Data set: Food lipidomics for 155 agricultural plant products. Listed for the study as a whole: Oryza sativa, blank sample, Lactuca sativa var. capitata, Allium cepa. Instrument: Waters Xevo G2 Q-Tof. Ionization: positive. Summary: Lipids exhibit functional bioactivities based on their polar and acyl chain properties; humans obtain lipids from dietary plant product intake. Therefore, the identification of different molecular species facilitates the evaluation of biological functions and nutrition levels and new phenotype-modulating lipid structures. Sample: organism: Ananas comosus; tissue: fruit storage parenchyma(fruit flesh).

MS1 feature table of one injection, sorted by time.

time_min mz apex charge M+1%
6.36 737.475 1.4e3 1 51
6.38 648.608 5.3e3 1 44
6.38 739.476 2.0e3 1 50
6.39 830.652 1.8e3 - -
6.41 832.239 1.3e5 1 80
6.41 1024.803 1.7e4 1 67
6.41 873.266 9.5e3 - -
6.41 874.268 8.7e3 1 84
6.43 1029.755 3.9e3 1 58
6.50 1050.820 6.4e3 1 78
6.50 1055.777 1.9e3 - -
6.50 1025.796 1.7e3 - -
6.50 149.024 1.5e3 - -
6.51 391.283 1.5e3 - -
6.52 1052.833 1.1e3 - -
6.53 646.588 1.4e3 - -
6.54 772.279 1.1e3 1 54
6.55 832.259 1.4e3 - -
6.55 886.728 1.3e3 - -
6.56 749.622 2.1e3 1 48
6.56 1076.805 1.4e3 - -
6.56 887.733 1.2e3 - -
6.57 147.932 1.1e3 - -
6.57 170.130 1.2e3 - -
6.59 1076.831 1.2e3 - -
6.60 696.684 4.2e3 1 57
6.63 872.699 1.1e3 - -
6.66 860.726 1.1e3 - -
6.68 572.538 1.3e3 - -
6.68 147.931 1.2e3 - -
6.68 391.285 1.8e3 - -
6.69 1026.820 9.5e3 1 74
6.70 646.612 4.2e3 - -
6.70 749.631 1.2e3 - -
6.70 1031.775 2.5e3 1 63
6.72 750.615 1.2e3 - -
6.72 647.621 1.8e3 - -
6.73 647.609 1.8e3 - -
6.76 188.957 1.2e3 - -
6.80 1052.834 4.6e3 1 67
6.80 391.281 1.5e3 - -
6.80 1057.798 1.4e3 1 97
6.88 906.260 1.1e5 1 91
6.88 947.287 1.2e4 1 93
6.88 670.577 2.3e3 1 49
6.89 660.632 1.9e3 - -
6.98 147.933 1.3e3 - -
6.99 848.291 1.1e3 - -
7.01 846.293 1.4e3 - -
7.02 722.661 1.5e3 1 61
7.03 149.931 1.3e3 - -
7.06 147.932 1.2e3 - -
7.10 170.127 1.3e3 - -
7.11 813.659 5.6e3 1 33
7.11 903.531 1.5e3 1 51
7.12 795.627 1.6e3 1 58
7.12 812.655 9.2e3 - -
7.13 854.692 2.6e3 - -
7.13 853.682 2.5e3 - -
7.13 901.525 1.4e3 - -
7.14 860.542 2.6e3 - -
7.14 751.632 3.1e3 - -
7.15 859.534 5.8e3 - -
7.15 716.671 1.8e3 1 64
7.15 752.654 1.3e3 - -
7.15 768.664 6.6e3 1 60
7.15 857.532 4.4e3 1 64
7.15 749.621 1.2e3 - -
7.15 931.755 1.1e3 1 63
7.17 890.718 3.4e3 1 62
7.17 808.683 1.1e3 - -
7.17 750.626 4.4e3 - -
7.18 328.312 1.1e3 - -
7.19 600.569 2.8e3 1 59
7.19 328.322 1.3e3 - -
7.20 674.640 3.4e3 1 53
7.21 601.568 1.1e3 - -
7.24 882.731 2.1e3 1 57
7.24 391.281 1.4e3 - -
7.24 882.723 1.5e3 1 81
7.29 980.276 1.1e5 1 96
7.29 1021.307 1.2e4 1 99
7.37 866.718 1.7e3 - -
7.39 699.609 1.3e3 - -
7.40 920.305 1.3e3 1 72
7.41 698.608 2.6e3 - -
7.42 981.290 1.7e3 - -
7.43 920.314 1.5e3 - -
7.43 894.737 1.3e3 - -
7.44 893.745 4.1e3 - -
7.44 391.286 2.2e3 - -
7.45 536.440 1.9e3 - -
7.45 892.736 6.4e3 - -
7.45 933.768 1.1e3 - -
7.46 934.764 1.2e3 - -
7.47 188.959 1.3e3 - -
7.48 147.931 1.1e3 - -
7.49 149.932 1.3e3 - -
7.51 111.092 1.2e3 - -
7.59 170.129 1.2e3 - -
7.62 391.283 1.5e3 - -
7.64 602.587 3.5e3 1 41
7.64 290.285 1.1e3 - -
7.67 1062.285 1.1e3 - -
7.68 1055.299 9.8e4 1 98
7.68 1054.298 9.2e4 - -
7.68 1095.327 1.1e4 1 104
7.68 868.739 8.3e3 1 49
7.71 910.783 1.6e3 - -
7.73 894.754 1.2e4 1 63
7.73 536.436 4.1e3 1 40
7.73 936.796 2.3e3 1 50
7.73 935.782 1.8e3 - -
7.74 391.286 1.3e3 - -
7.79 908.746 1.4e3 1 61
7.79 970.597 1.2e3 - -
7.80 921.741 5.7e3 - -
7.80 864.696 2.1e3 1 23
7.80 197.082 1.5e3 - -
7.81 880.717 2.6e4 1 65
7.81 922.751 6.2e3 1 42
7.81 971.592 2.9e3 1 66
7.81 863.686 2.2e3 - -
7.83 170.128 1.3e3 - -
7.84 706.644 1.2e3 - -
7.85 857.522 3.9e3 1 57
7.85 844.743 2.0e3 1 73
7.85 1055.287 1.7e3 - -
7.86 766.649 2.0e4 1 58
7.87 856.522 2.0e3 - -
7.90 391.283 1.5e3 - -
7.90 769.716 1.1e3 - -
7.91 726.641 1.6e3 1 63
7.95 870.754 1.2e4 1 69
7.96 911.782 3.2e3 1 73
7.97 391.286 1.6e3 - -
7.98 944.825 3.3e3 1 60
7.99 896.770 1.3e4 1 84
7.99 937.795 1.8e3 - -
8.00 938.806 2.9e3 1 37
8.00 794.719 1.3e3 1 80
8.03 898.751 1.3e3 - -
8.04 1131.166 1.6e3 - -
8.06 1129.314 8.6e4 1 95
8.06 1128.312 7.4e4 - -
8.06 1169.340 9.4e3 1 113
8.09 820.730 1.4e3 1 41
8.11 170.129 1.5e3 - -
8.12 922.785 1.9e3 - -
8.13 630.613 1.4e3 1 46
8.13 782.714 1.3e3 1 62
8.14 682.638 1.3e3 - -
8.14 782.723 1.1e3 1 73
8.15 923.792 1.1e3 - -
8.16 682.648 1.6e3 - -
8.16 809.739 1.1e3 1 49
8.16 391.278 1.5e3 1 30
8.20 887.777 1.8e3 - -
8.20 888.789 1.9e3 1 35
8.20 808.736 1.7e3 - -
8.21 846.751 8.4e3 1 65
8.21 916.803 1.3e3 1 20
8.22 808.723 2.2e3 - -
8.25 877.721 2.0e3 1 73
8.25 943.820 1.2e3 - -
8.25 914.803 6.2e3 1 47
8.26 872.765 3.2e4 1 62
8.26 913.794 4.5e3 - -
8.26 942.804 1.7e3 - -
8.26 988.849 1.5e3 - -
8.27 391.282 1.3e3 - -
8.32 898.782 2.1e4 1 71
8.32 940.819 4.4e3 1 41
8.32 939.804 3.2e3 - -
8.33 903.739 1.6e3 - -
8.34 796.736 2.5e3 1 50
8.36 391.286 1.7e3 1 28
8.40 822.743 2.1e3 - -
8.40 924.794 1.3e3 - -
8.42 1203.334 6.7e4 1 100
8.42 1202.332 5.5e4 - -
8.42 1244.360 8.9e3 1 97
8.42 1243.357 6.9e3 - -
8.49 890.805 1.2e3 1 57
8.51 848.766 6.7e3 1 65
8.51 810.751 1.6e3 - -
8.53 917.819 1.4e3 - -
8.54 917.838 1.9e3 1 36
8.54 149.933 1.4e3 - -
8.54 188.959 1.3e3 - -
8.55 925.809 1.2e3 - -
8.56 874.783 2.0e4 1 54
8.56 875.784 1.3e4 1 29
8.56 916.817 4.2e3 - -
8.56 915.816 3.4e3 - -
8.56 879.745 1.1e3 1 85
8.61 900.800 1.6e4 1 61
8.61 942.839 3.3e3 - -
8.61 941.827 2.9e3 - -
8.63 836.766 1.5e3 1 60
